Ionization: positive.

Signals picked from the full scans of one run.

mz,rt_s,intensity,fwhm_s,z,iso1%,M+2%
512.520,1005,1.4e1,4,-,-,-
124.085,1005,1.2e1,2,-,-,-
102.090,1006,2.1e1,10,-,-,-
688.651,1006,2.1e1,6,-,-,-
553.548,1006,1.0e1,3,-,-,-
273.174,1006,3.8e1,6,-,-,-
550.531,1006,2.9e1,9,-,-,-
648.641,1006,2.4e1,4,-,-,-
173.080,1006,8.1e0,8,-,-,-
486.503,1006,8.1e0,4,-,-,-
607.591,1007,2.6e1,11,-,-,-
637.658,1007,1.3e1,5,-,-,-
518.450,1007,8.2e0,6,-,-,-
451.388,1007,8.1e0,4,-,-,-
596.605,1007,2.9e1,6,-,-,-
581.584,1007,2.1e1,5,-,-,-
540.557,1007,2.1e1,5,-,-,-
706.686,1007,1.5e1,4,-,-,-
597.502,1007,1.1e1,4,-,-,-
545.472,1007,9.1e0,5,-,-,-
663.673,1008,2.2e1,3,-,-,-
603.567,1008,1.7e1,7,-,-,-
690.666,1008,1.7e1,4,-,-,-
355.288,1008,1.6e1,8,-,-,-
473.244,1008,1.2e1,5,-,-,-
506.469,1008,1.2e1,6,-,-,-
564.545,1008,2.9e1,6,-,-,-
658.618,1008,2.5e1,6,-,-,-
532.474,1008,1.5e1,4,-,-,-
482.467,1008,1.1e1,6,-,-,-
112.021,1008,9.1e0,4,-,-,-
608.601,1009,4.2e1,3,-,-,-
149.932,1009,1.2e1,8,-,-,-
541.125,1009,5.4e1,4,-,-,-
577.535,1009,2.3e1,7,-,-,-
759.217,1009,7.1e0,4,-,-,-
590.564,1010,3.6e1,5,1,60,-
182.193,1010,3.3e1,18,-,-,-
588.535,1010,2.9e1,6,-,-,-
538.538,1010,2.6e1,4,-,-,-
664.665,1010,2.5e1,4,-,-,-
676.660,1010,2.2e1,7,-,-,-
486.258,1010,2.0e1,9,-,-,-
551.178,1010,1.6e1,5,-,-,-
564.193,1010,1.5e1,3,-,-,-
587.526,1010,1.5e1,5,-,-,-
647.659,1010,1.2e1,5,-,-,-
659.642,1010,1.0e1,4,-,-,-
582.589,1010,2.8e1,5,-,-,-
170.098,1010,1.4e1,14,-,-,-
636.629,1011,3.2e1,4,-,-,-
632.596,1011,2.7e1,6,-,-,-
650.634,1011,2.2e1,5,-,-,-
261.142,1011,1.2e1,3,-,-,-
105.955,1011,1.2e1,9,-,-,-
542.565,1011,1.1e1,5,-,-,-
608.614,1011,4.3e1,5,-,-,-
606.590,1011,4.1e1,12,-,-,-
560.523,1011,1.7e1,5,-,-,-
580.584,1012,4.7e1,8,-,-,-
606.582,1012,3.6e1,5,-,-,-
618.601,1012,3.1e1,7,-,-,-
534.495,1012,2.2e1,7,-,-,-
553.535,1012,2.0e1,5,-,-,-
570.479,1012,1.7e1,4,-,-,-
229.140,1012,1.6e1,3,-,-,-
444.339,1012,9.1e0,6,-,-,-
618.591,1012,3.8e1,6,-,-,-
552.547,1012,3.1e1,8,-,-,-
576.554,1012,2.7e1,5,-,-,-
536.529,1012,2.2e1,7,-,-,-
149.028,1012,1.9e1,4,-,-,-
651.661,1012,1.9e1,5,-,-,-
580.577,1013,4.1e1,12,-,-,-
578.562,1013,3.0e1,4,-,-,-
566.556,1013,2.9e1,6,-,-,-
588.548,1013,2.7e1,5,-,-,-
617.564,1013,2.0e1,6,-,-,-
698.632,1013,1.3e1,5,-,-,-
542.548,1013,1.2e1,4,-,-,-
544.485,1013,9.1e0,5,-,-,-
102.128,1013,4.7e1,26,-,-,-
146.982,1013,3.3e1,4,-,-,-
660.653,1013,2.3e1,8,-,-,-
649.629,1013,2.1e1,2,-,-,-
443.336,1013,1.8e1,3,-,-,-
512.516,1013,1.7e1,4,-,-,-
619.591,1014,2.5e1,8,-,-,-
602.562,1014,2.1e1,7,-,-,-
623.642,1014,1.8e1,4,-,-,-
112.087,1014,1.6e1,3,-,-,-
124.086,1014,1.4e1,3,-,-,-
712.687,1014,8.5e0,4,-,-,-
690.673,1014,1.8e1,5,-,-,-
625.533,1014,1.7e1,3,-,-,-
508.489,1015,2.1e1,5,-,-,-
129.986,1015,1.5e1,3,-,-,-
656.593,1015,1.3e1,5,-,-,-
259.149,1015,1.2e1,4,-,-,-
257.137,1015,8.2e0,4,-,-,-
608.607,1015,4.5e1,4,-,-,-
603.553,1015,2.5e1,5,-,-,-
728.674,1015,1.7e1,3,-,-,-
571.480,1015,1.7e1,5,-,-,-
653.664,1015,1.1e1,5,-,-,-
582.598,1016,3.7e1,8,-,-,-
616.578,1016,3.1e1,5,-,-,-
635.622,1016,1.7e1,3,-,-,-
392.294,1016,1.7e1,4,-,-,-
184.991,1016,1.0e1,3,-,-,-
146.985,1016,4.3e1,4,-,-,-
566.565,1016,3.3e1,6,-,-,-
581.581,1016,2.0e1,3,-,-,-
672.643,1016,1.9e1,3,-,-,-
149.024,1016,1.7e1,6,-,-,-
519.461,1016,1.1e1,7,-,-,-
622.616,1017,3.1e1,7,-,-,-
548.508,1017,2.5e1,5,-,-,-
706.729,1017,1.0e1,7,-,-,-
112.090,1017,9.2e0,5,-,-,-
112.019,1017,9.1e0,4,-,-,-
576.538,1017,2.6e1,6,-,-,-
441.342,1017,8.1e0,4,-,-,-
645.619,1018,1.2e1,5,-,-,-
251.183,1018,5.4e1,4,-,-,-
629.556,1018,1.7e1,4,-,-,-
601.529,1018,1.6e1,5,-,-,-
613.556,1019,1.7e1,5,-,-,-
586.529,1019,1.5e1,7,-,-,-
700.664,1019,1.5e1,5,-,-,-
597.499,1019,1.1e1,8,-,-,-
384.350,1019,4.3e1,4,-,-,-
242.212,1019,3.8e1,2,-,-,-
390.299,1019,3.2e1,5,-,-,-
674.645,1019,2.4e1,4,-,-,-
211.171,1020,5.1e1,4,-,-,-
268.264,1020,4.1e1,3,-,-,-
212.198,1020,3.3e1,4,-,-,-
486.265,1020,3.1e1,5,-,-,-
422.296,1020,2.0e1,4,-,-,-
267.183,1020,4.6e1,4,-,-,-
240.235,1020,4.0e1,2,-,-,-
209.158,1020,3.6e1,4,-,-,-
282.279,1020,3.3e1,3,-,-,-
352.323,1020,2.5e1,4,-,-,-
175.149,1021,4.5e1,4,-,-,-
208.170,1021,2.0e1,6,-,-,-
625.525,1021,1.7e1,5,-,-,-
721.590,1021,1.6e1,3,-,-,-
193.159,1021,6.2e1,4,-,-,-
221.180,1021,3.4e1,3,-,-,-
248.166,1021,1.7e1,6,-,-,-
661.634,1021,1.2e1,4,-,-,-
315.184,1021,8.7e0,2,-,-,-
561.501,1022,2.0e1,6,-,-,-
620.611,1023,4.4e1,11,-,-,-
639.658,1023,1.8e1,6,-,-,-
605.579,1023,3.1e1,4,-,-,-
617.576,1023,2.0e1,5,-,-,-
716.682,1023,1.7e1,3,-,-,-
482.401,1023,1.3e1,4,-,-,-
634.634,1024,3.7e1,4,-,-,-
568.583,1024,3.7e1,4,-,-,-
730.700,1024,1.1e1,5,-,-,-
413.271,1024,5.4e1,6,-,-,-
632.606,1024,4.4e1,4,-,-,-
608.618,1024,4.2e1,4,-,-,-
688.667,1024,2.3e1,6,-,-,-
124.089,1024,1.7e1,3,-,-,-
578.561,1025,5.1e1,12,1,57,-
399.312,1025,3.6e1,6,-,-,-
609.597,1025,3.2e1,3,-,-,-
547.504,1025,2.2e1,5,-,-,-
521.473,1025,2.0e1,9,-,-,-
571.506,1025,1.9e1,5,-,-,-
368.393,1025,1.7e1,4,-,-,-
575.536,1025,1.7e1,3,-,-,-
670.625,1025,1.5e1,5,-,-,-
473.243,1025,1.3e1,5,-,-,-
564.548,1025,5.0e1,13,-,-,-
568.575,1025,3.7e1,4,-,-,-
182.195,1025,3.5e1,3,-,-,-
391.285,1025,3.3e1,8,-,-,-
694.708,1025,2.6e1,2,-,-,-
158.971,1025,2.3e1,5,-,-,-
615.565,1025,2.1e1,4,-,-,-
393.310,1025,1.9e1,5,-,-,-
112.088,1025,1.5e1,6,-,-,-
558.502,1025,1.4e1,5,-,-,-
715.676,1025,1.0e1,3,-,-,-
107.966,1025,7.1e0,5,-,-,-
626.540,1026,1.0e1,4,-,-,-
664.658,1026,3.4e1,6,-,-,-
648.635,1026,3.3e1,4,-,-,-
520.484,1026,2.1e1,3,-,-,-
102.093,1026,1.6e1,7,-,-,-
646.627,1027,4.3e1,10,-,-,-
596.607,1027,4.3e1,13,-,-,-
633.615,1027,2.7e1,5,-,-,-
170.098,1027,1.3e1,7,-,-,-
554.558,1027,3.2e1,4,-,-,-
629.581,1027,2.4e1,5,-,-,-
570.468,1027,1.8e1,3,-,-,-
677.668,1027,1.8e1,6,-,-,-
236.165,1027,1.6e1,3,-,-,-
584.469,1027,1.4e1,6,-,-,-
492.430,1027,1.1e1,3,-,-,-
548.513,1028,2.9e1,9,-,-,-
512.521,1028,2.1e1,4,-,-,-
507.456,1028,1.2e1,4,-,-,-
608.611,1028,5.5e1,4,-,-,-
273.170,1028,4.6e1,5,-,-,-
695.507,1028,4.6e1,6,-,-,-
146.982,1028,4.2e1,17,-,-,-
610.610,1028,3.8e1,8,-,-,-
534.506,1028,2.9e1,6,-,-,-
265.968,1028,2.4e1,3,-,-,-
611.634,1028,2.2e1,6,-,-,-
531.381,1028,2.1e1,5,-,-,-
689.664,1028,1.5e1,3,-,-,-
593.446,1028,1.1e1,3,-,-,-
480.455,1028,1.0e1,3,-,-,-
229.142,1029,2.4e1,3,-,-,-
660.644,1029,3.7e1,7,-,-,-
577.539,1029,3.4e1,10,-,-,-
391.291,1029,2.8e1,4,-,-,-
574.539,1029,2.6e1,6,-,-,-
678.688,1029,2.6e1,6,-,-,-
586.544,1029,2.0e1,5,-,-,-
694.697,1029,1.5e1,3,-,-,-
707.494,1029,1.2e1,6,-,-,-
590.562,1030,4.4e1,10,-,-,-
549.527,1030,2.7e1,5,-,-,-
508.477,1030,1.9e1,10,-,-,-
466.425,1030,1.6e1,3,-,-,-
331.215,1030,9.1e0,4,-,-,-
102.073,1030,7.4e0,4,-,-,-
441.301,1030,3.6e1,17,-,-,-
579.562,1030,3.3e1,4,-,-,-
589.540,1030,3.0e1,12,-,-,-
520.488,1030,2.2e1,4,-,-,-
511.502,1030,1.2e1,4,-,-,-
594.600,1031,5.1e1,4,-,-,-
580.576,1031,4.9e1,15,-,-,-
622.616,1031,4.6e1,10,-,-,-
419.320,1031,4.1e1,10,-,-,-
604.572,1031,3.8e1,7,-,-,-
536.510,1031,3.7e1,7,-,-,-
509.489,1031,1.7e1,4,-,-,-
492.462,1031,1.3e1,4,-,-,-
720.760,1031,1.3e1,3,-,-,-
301.166,1031,9.9e0,5,-,-,-
632.614,1031,4.2e1,6,-,-,-
581.577,1031,3.5e1,7,-,-,-
591.556,1031,2.9e1,6,-,-,-
553.548,1031,2.8e1,4,-,-,-
702.686,1031,2.1e1,5,-,-,-
685.640,1031,1.4e1,4,-,-,-
124.092,1031,1.0e1,4,-,-,-
552.542,1032,4.3e1,7,-,-,-
413.268,1032,3.8e1,5,-,-,-
686.198,1032,2.8e1,6,1,33,-
636.634,1032,5.5e1,15,-,-,-
610.620,1032,4.8e1,7,-,-,-
634.617,1032,4.6e1,5,-,-,-
540.551,1032,3.8e1,4,-,-,-
698.230,1032,3.1e1,3,-,-,-
522.501,1032,2.8e1,5,-,-,-
688.672,1032,2.6e1,5,-,-,-
129.989,1032,2.2e1,5,-,-,-
702.543,1032,1.3e1,4,-,-,-
265.967,1033,3.9e1,5,-,-,-
614.534,1033,3.6e1,3,-,-,-
605.574,1033,3.1e1,4,-,-,-
690.687,1033,3.0e1,4,-,-,-
627.541,1033,2.0e1,4,-,-,-
647.639,1033,1.9e1,3,-,-,-
619.438,1033,1.6e1,8,1,57,-
578.566,1033,5.3e1,11,-,-,-
554.552,1033,4.0e1,6,-,-,-
217.109,1033,2.8e1,5,-,-,-
391.282,1033,2.6e1,4,-,-,-
608.603,1034,5.9e1,11,-,-,-
620.596,1034,5.9e1,6,-,-,-
628.566,1034,2.4e1,7,-,-,-
549.511,1034,2.1e1,4,-,-,-
543.447,1034,1.3e1,5,-,-,-
721.590,1034,8.1e0,4,-,-,-
592.577,1034,5.4e1,22,-,-,-
606.587,1034,5.2e1,7,-,-,-
684.197,1034,3.9e1,4,-,-,-
618.593,1034,3.6e1,7,-,-,-
674.644,1034,3.5e1,4,-,-,-
633.608,1034,2.9e1,7,-,-,-
575.511,1034,2.8e1,3,-,-,-
488.372,1034,1.6e1,5,-,-,-
136.021,1034,1.2e1,5,-,-,-
443.336,1035,5.2e1,11,-,-,-
609.609,1035,3.8e1,10,-,-,-
570.474,1035,3.3e1,3,-,-,-
561.508,1035,2.2e1,8,-,-,-
536.515,1036,3.5e1,5,-,-,-
265.961,1036,2.6e1,4,-,-,-
600.562,1036,1.9e1,6,-,-,-
541.555,1036,1.2e1,5,-,-,-
581.569,1036,3.9e1,4,-,-,-
574.531,1036,3.6e1,11,-,-,-
692.677,1036,3.2e1,5,-,-,-
593.565,1036,3.1e1,4,-,-,-
525.530,1036,1.6e1,4,-,-,-
170.094,1036,9.7e0,4,-,-,-
705.707,1036,9.1e0,3,-,-,-
399.310,1037,5.3e1,15,-,-,-
660.640,1037,3.8e1,13,-,-,-
355.281,1037,3.6e1,6,-,-,-
674.661,1037,3.3e1,4,-,-,-
526.434,1037,3.0e1,4,-,-,-
639.571,1037,1.6e1,4,-,-,-
699.200,1037,1.4e1,3,-,-,-
604.580,1037,4.6e1,16,-,-,-
590.563,1037,4.4e1,5,-,-,-
602.555,1037,3.3e1,10,-,-,-
565.550,1037,3.0e1,7,-,-,-
563.531,1037,2.5e1,4,-,-,-
576.400,1037,1.2e1,8,-,-,-
493.456,1037,9.2e0,5,-,-,-
648.635,1038,4.5e1,12,-,-,-
605.580,1038,4.2e1,7,-,-,-
676.664,1038,4.0e1,7,-,-,-
548.507,1038,3.0e1,3,-,-,-
567.569,1038,2.7e1,8,-,-,-
673.643,1038,1.5e1,3,-,-,-
339.349,1038,5.0e1,9,-,-,-
146.985,1038,4.8e1,11,-,-,-
562.531,1038,3.6e1,23,-,-,-
217.105,1038,2.7e1,3,-,-,-
537.517,1038,2.5e1,4,-,-,-
520.495,1038,1.8e1,5,-,-,-
257.131,1038,1.4e1,5,-,-,-
606.599,1039,5.7e1,9,-,-,-
624.647,1039,3.9e1,5,-,-,-
102.090,1039,1.6e1,5,-,-,-
182.191,1039,4.4e1,12,-,-,-
644.595,1039,3.3e1,5,-,-,-
413.272,1039,3.1e1,4,-,-,-
539.526,1039,2.9e1,5,-,-,-
419.330,1039,1.7e1,5,-,-,-
430.923,1039,1.1e1,5,-,-,-
564.545,1040,3.9e1,4,-,-,-
538.537,1040,3.2e1,3,-,-,-
158.969,1040,2.9e1,6,-,-,-
704.666,1040,2.4e1,7,-,-,-
649.626,1040,2.3e1,5,-,-,-
197.980,1040,9.1e0,6,-,-,-
552.556,1040,4.2e1,5,-,-,-
103.958,1040,2.4e1,13,-,-,-
547.496,1040,2.2e1,3,-,-,-
636.637,1041,4.7e1,5,-,-,-
602.564,1041,3.8e1,5,-,-,-
553.537,1041,3.0e1,4,-,-,-
522.489,1041,2.8e1,6,-,-,-
129.991,1041,2.2e1,13,-,-,-
582.595,1041,4.1e1,5,-,-,-
548.516,1041,3.4e1,8,-,-,-
532.483,1041,2.3e1,7,-,-,-
661.639,1042,2.1e1,4,-,-,-
406.331,1042,1.9e1,9,-,-,-
673.618,1042,1.6e1,4,-,-,-
710.660,1042,1.4e1,6,-,-,-
634.622,1042,5.3e1,5,-,-,-
664.667,1042,3.8e1,7,-,-,-
487.360,1042,3.8e1,5,-,-,-
617.575,1042,3.4e1,7,-,-,-
215.132,1042,3.2e1,5,-,-,-
616.593,1042,3.2e1,8,-,-,-
591.559,1042,2.9e1,8,-,-,-
587.519,1042,2.6e1,4,-,-,-
526.516,1042,2.5e1,3,-,-,-
559.498,1042,2.1e1,4,-,-,-
558.490,1042,1.8e1,6,-,-,-
493.432,1042,1.5e1,5,-,-,-
443.341,1043,4.2e1,3,-,-,-
563.519,1043,3.3e1,4,-,-,-
614.554,1043,3.3e1,7,-,-,-
506.476,1043,1.7e1,5,-,-,-
620.612,1043,5.1e1,10,-,-,-
647.600,1043,2.6e1,4,-,-,-
728.657,1043,1.7e1,3,-,-,-
257.141,1043,1.0e1,5,-,-,-
662.658,1044,3.4e1,5,-,-,-
678.682,1044,3.4e1,13,-,-,-
524.518,1044,2.9e1,3,-,-,-
635.629,1044,2.2e1,3,-,-,-
558.504,1044,1.5e1,4,-,-,-
505.443,1044,1.1e1,5,-,-,-
688.666,1044,2.8e1,7,-,-,-
560.501,1045,1.7e1,5,-,-,-
484.485,1045,1.6e1,7,-,-,-
147.932,1045,1.4e1,4,-,-,-
149.937,1045,1.3e1,4,-,-,-
